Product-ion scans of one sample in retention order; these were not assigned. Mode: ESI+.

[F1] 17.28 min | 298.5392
1. 127.053(620)
2. 151.959(304)
3. 166.897(951)
4. 172.927(178)
5. 234.147(585)
6. 252.770(260)
7. 254.271(1000)

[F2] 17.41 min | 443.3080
1. 226.861(847)
2. 261.068(1000)
3. 306.787(933)
4. 357.238(671)
5. 381.227(541)
6. 383.220(620)
7. 385.212(789)
8. 387.231(684)
9. 397.069(902)
10. 400.219(552)
11. 400.403(672)
12. 423.305(740)
13. 424.384(680)
14. 425.221(549)
15. 426.282(504)
16. 427.149(489)
17. 427.324(503)
18. 441.312(829)

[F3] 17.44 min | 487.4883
1. 163.031(236)
2. 201.013(190)
3. 203.165(170)
4. 264.101(555)
5. 305.128(904)
6. 367.216(259)
7. 376.213(163)
8. 417.820(190)
9. 429.308(623)
10. 430.218(198)
11. 435.422(171)
12. 439.398(337)
13. 441.298(253)
14. 467.303(390)
15. 468.377(305)
16. 469.394(297)
17. 471.242(770)
18. 485.315(1000)

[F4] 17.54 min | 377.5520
1. 183.071(114)
2. 187.076(68)
3. 211.144(65)
4. 223.106(67)
5. 227.070(99)
6. 237.107(79)
7. 251.153(521)
8. 252.197(129)
9. 253.227(309)
10. 265.187(69)
11. 269.100(71)
12. 283.161(229)
13. 284.144(66)
14. 293.185(1000)
15. 294.206(314)
16. 297.207(213)
17. 307.161(160)
18. 311.224(86)

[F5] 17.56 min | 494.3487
1. 294.307(84)
2. 324.277(658)
3. 325.298(122)
4. 350.284(350)
5. 351.361(1000)
6. 352.391(313)
7. 353.346(98)
8. 378.426(282)
9. 379.345(82)
10. 390.327(206)
11. 396.372(363)
12. 404.438(80)
13. 420.347(188)
14. 422.358(867)
15. 423.458(207)
16. 434.269(84)
17. 472.260(91)
18. 492.441(97)

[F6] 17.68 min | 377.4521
1. 155.019(90)
2. 171.111(108)
3. 185.117(128)
4. 195.101(187)
5. 199.139(158)
6. 227.164(149)
7. 251.144(431)
8. 253.143(239)
9. 279.294(89)
10. 283.114(120)
11. 293.136(1000)
12. 294.167(196)
13. 297.154(143)
14. 307.210(190)
15. 308.792(120)
16. 331.073(101)
17. 335.198(84)
18. 358.199(88)

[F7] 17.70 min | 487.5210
1. 259.022(266)
2. 264.138(197)
3. 299.272(193)
4. 305.124(1000)
5. 338.111(194)
6. 367.241(229)
7. 413.342(216)
8. 426.442(214)
9. 429.245(383)
10. 440.664(194)
11. 441.201(307)
12. 445.206(434)
13. 469.204(505)
14. 469.504(191)
15. 470.218(274)
16. 470.449(307)
17. 471.295(449)
18. 485.395(490)

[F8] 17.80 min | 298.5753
1. 106.955(254)
2. 187.142(79)
3. 188.895(122)
4. 189.086(413)
5. 200.954(117)
6. 215.178(121)
7. 215.865(1000)
8. 252.178(418)
9. 276.115(127)
10. 276.866(420)
11. 278.897(450)
12. 279.831(59)
13. 280.236(55)
14. 280.767(58)

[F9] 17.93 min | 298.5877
1. 155.046(249)
2. 165.022(324)
3. 191.209(1000)
4. 212.116(651)
5. 234.897(421)
6. 239.274(469)
7. 253.146(247)
8. 254.114(255)
9. 255.021(198)
10. 265.115(552)
11. 268.275(262)
12. 270.806(416)
13. 273.791(554)
14. 274.898(780)
15. 279.084(443)
16. 279.855(623)
17. 281.170(737)
18. 296.803(443)

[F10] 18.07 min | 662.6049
1. 218.038(141)
2. 336.146(998)
3. 337.126(230)
4. 354.189(180)
5. 355.104(98)
6. 449.254(385)
7. 450.288(81)
8. 481.151(143)
9. 495.271(530)
10. 496.139(191)
11. 496.510(101)
12. 549.240(1000)
13. 550.223(231)
14. 551.247(823)
15. 552.234(160)
16. 583.318(101)
17. 607.334(672)
18. 643.987(86)

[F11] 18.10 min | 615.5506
1. 331.106(132)
2. 385.178(150)
3. 415.296(128)
4. 491.346(169)
5. 492.310(150)
6. 519.403(118)
7. 523.360(268)
8. 531.459(123)
9. 535.200(128)
10. 541.411(143)
11. 542.292(261)
12. 543.236(294)
13. 572.610(151)
14. 593.396(124)
15. 596.389(410)
16. 597.438(1000)
17. 598.113(136)
18. 598.514(514)

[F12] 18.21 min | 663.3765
1. 218.096(93)
2. 336.122(472)
3. 337.125(145)
4. 354.129(53)
5. 449.279(202)
6. 450.203(72)
7. 495.211(134)
8. 496.271(208)
9. 543.354(180)
10. 544.259(62)
11. 549.232(1000)
12. 550.233(118)
13. 551.246(506)
14. 552.278(116)
15. 607.336(551)
16. 608.249(185)
17. 646.242(65)
18. 647.285(66)

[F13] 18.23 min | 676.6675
1. 336.134(682)
2. 337.190(229)
3. 350.056(205)
4. 463.220(354)
5. 535.523(208)
6. 549.226(409)
7. 563.212(1000)
8. 564.282(519)
9. 577.453(216)
10. 585.428(189)
11. 595.258(271)
12. 629.379(209)
13. 631.367(235)
14. 653.661(235)
15. 656.898(288)
16. 659.279(204)
17. 661.178(271)
18. 674.689(354)

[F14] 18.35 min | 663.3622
1. 218.101(65)
2. 336.126(229)
3. 337.140(63)
4. 449.306(105)
5. 495.224(138)
6. 496.213(38)
7. 543.329(1000)
8. 544.331(288)
9. 549.270(312)
10. 550.235(69)
11. 551.247(283)
12. 552.264(72)
13. 607.265(315)
14. 608.402(157)
15. 616.054(35)
16. 617.283(35)
17. 647.240(38)
18. 661.467(42)

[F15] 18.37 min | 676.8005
1. 336.143(291)
2. 350.043(261)
3. 463.224(246)
4. 540.107(205)
5. 549.221(208)
6. 562.268(227)
7. 563.247(1000)
8. 564.189(277)
9. 577.924(234)
10. 578.591(258)
11. 595.268(538)
12. 596.302(206)
13. 597.258(439)
14. 619.492(193)
15. 631.220(216)
16. 646.282(228)
17. 649.684(294)
18. 659.575(245)

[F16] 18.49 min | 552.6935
1. 359.836(125)
2. 361.891(1000)
3. 473.326(136)
4. 476.697(104)
5. 478.479(106)
6. 490.288(130)
7. 491.282(188)
8. 491.706(167)
9. 491.974(137)
10. 492.745(114)
11. 493.423(204)
12. 493.992(126)
13. 494.348(100)
14. 495.343(154)
15. 496.215(89)
16. 500.323(96)
17. 513.089(89)
18. 523.440(176)

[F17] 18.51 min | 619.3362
1. 330.762(47)
2. 491.366(39)
3. 499.333(1000)
4. 500.372(240)
5. 501.544(53)
6. 519.534(65)
7. 539.260(120)
8. 540.316(52)
9. 572.622(37)
10. 574.608(63)
11. 589.595(33)
12. 591.480(32)
13. 597.555(43)

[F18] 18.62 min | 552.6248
1. 359.895(112)
2. 361.870(1000)
3. 362.880(122)
4. 473.154(110)
5. 490.410(149)
6. 490.730(112)
7. 491.325(143)
8. 491.732(193)
9. 492.011(139)
10. 492.300(172)
11. 492.689(142)
12. 493.298(154)
13. 494.298(107)
14. 495.290(157)
15. 516.983(99)
16. 521.059(134)
17. 523.439(200)
18. 523.832(206)

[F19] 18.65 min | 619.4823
1. 334.082(56)
2. 457.397(52)
3. 499.314(1000)
4. 500.342(192)
5. 515.335(92)
6. 520.618(50)
7. 521.182(72)
8. 521.689(151)
9. 527.023(50)
10. 535.697(55)
11. 539.142(151)
12. 543.995(51)
13. 560.896(58)
14. 572.543(67)
15. 573.556(50)
16. 573.744(68)
17. 574.605(161)
18. 595.992(55)

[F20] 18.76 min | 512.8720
1. 455.145(471)
2. 487.079(672)
3. 489.740(875)
4. 491.667(494)
5. 491.997(810)
6. 492.434(529)
7. 492.947(1000)
8. 493.450(472)
9. 494.361(466)
10. 494.700(533)
11. 497.680(550)
12. 501.150(442)
13. 503.436(865)
14. 504.243(730)
15. 504.614(500)
16. 506.851(427)
17. 507.216(422)
18. 511.222(424)

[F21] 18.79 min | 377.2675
1. 157.096(186)
2. 171.038(345)
3. 188.053(138)
4. 195.045(125)
5. 197.067(257)
6. 250.167(120)
7. 251.096(1000)
8. 252.160(112)
9. 293.115(243)
10. 295.220(107)
11. 298.248(116)
12. 332.114(149)
13. 332.897(342)
14. 333.882(162)
15. 347.773(125)
16. 358.748(131)
17. 361.273(143)
18. 361.422(131)

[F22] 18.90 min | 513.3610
1. 434.192(929)
2. 455.226(691)
3. 484.727(792)
4. 485.054(480)
5. 487.121(603)
6. 491.156(1000)
7. 491.340(529)
8. 491.758(614)
9. 492.164(602)
10. 493.241(500)
11. 493.777(550)
12. 494.683(434)
13. 503.697(601)
14. 503.977(565)
15. 506.954(691)
16. 507.875(461)
17. 510.893(532)
18. 511.152(437)

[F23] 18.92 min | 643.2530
1. 196.158(650)
2. 506.856(766)
3. 552.120(580)
4. 552.893(801)
5. 563.366(574)
6. 564.090(574)
7. 568.487(536)
8. 578.454(790)
9. 595.617(1000)
10. 596.744(824)
11. 598.099(740)
12. 611.522(835)
13. 618.460(635)
14. 621.823(896)
15. 624.553(537)
16. 625.512(636)
17. 626.054(630)
18. 626.258(577)

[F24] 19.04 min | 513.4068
1. 273.085(476)
2. 434.241(418)
3. 437.209(444)
4. 455.260(654)
5. 476.770(408)
6. 478.366(693)
7. 486.427(533)
8. 488.803(450)
9. 492.906(1000)
10. 495.377(663)
11. 497.712(418)
12. 497.903(611)
13. 501.866(730)
14. 503.586(699)
15. 504.024(506)
16. 504.366(582)
17. 505.929(479)
18. 506.429(632)

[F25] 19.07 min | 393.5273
1. 173.022(128)
2. 187.084(121)
3. 211.060(197)
4. 251.061(236)
5. 252.135(138)
6. 267.107(574)
7. 268.155(1000)
8. 268.841(127)
9. 269.196(453)
10. 283.210(137)
11. 293.148(124)
12. 335.219(190)
13. 336.228(107)
14. 349.363(122)
15. 361.195(234)
16. 375.273(253)
17. 376.229(392)
18. 376.439(184)

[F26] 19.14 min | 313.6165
1. 103.048(144)
2. 109.111(209)
3. 145.115(129)
4. 164.116(216)
5. 165.047(201)
6. 226.740(120)
7. 227.055(173)
8. 237.210(176)
9. 238.989(188)
10. 255.306(182)
11. 257.174(533)
12. 269.106(124)
13. 270.987(179)
14. 285.049(239)
15. 289.837(406)
16. 296.292(1000)
17. 300.021(105)
18. 307.101(493)

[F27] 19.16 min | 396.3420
1. 131.141(315)
2. 147.124(266)
3. 216.945(374)
4. 238.235(347)
5. 253.106(628)
6. 255.136(291)
7. 269.171(316)
8. 271.167(809)
9. 275.959(264)
10. 299.294(323)
11. 323.331(341)
12. 337.155(547)
13. 355.115(359)
14. 363.273(1000)
15. 364.353(387)
16. 367.741(261)
17. 377.277(712)
18. 378.351(499)

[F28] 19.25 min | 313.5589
1. 123.157(1000)
2. 159.147(386)
3. 171.115(425)
4. 187.209(261)
5. 202.053(534)
6. 215.210(544)
7. 227.272(367)
8. 230.178(269)
9. 257.057(372)
10. 257.213(418)
11. 265.991(516)
12. 267.149(553)
13. 268.022(529)
14. 271.904(381)
15. 272.710(394)
16. 286.127(765)
17. 295.093(304)
18. 310.669(376)

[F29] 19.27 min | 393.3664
1. 149.019(150)
2. 155.084(240)
3. 210.957(265)
4. 238.085(145)
5. 250.147(162)
6. 251.139(215)
7. 266.053(159)
8. 267.083(650)
9. 268.091(1000)
10. 269.213(291)
11. 269.990(198)
12. 281.228(368)
13. 295.147(234)
14. 305.135(233)
15. 374.743(233)
16. 375.245(313)
17. 377.223(438)
18. 386.085(189)

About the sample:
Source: Fungi
Acquired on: amaZon X
Preparation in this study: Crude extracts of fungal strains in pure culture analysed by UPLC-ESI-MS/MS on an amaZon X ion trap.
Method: UPLC-ESI-MS/MS, amaZon X
Setting: root endosphere isolate
Material: crude extract of pure fungal culture
Title: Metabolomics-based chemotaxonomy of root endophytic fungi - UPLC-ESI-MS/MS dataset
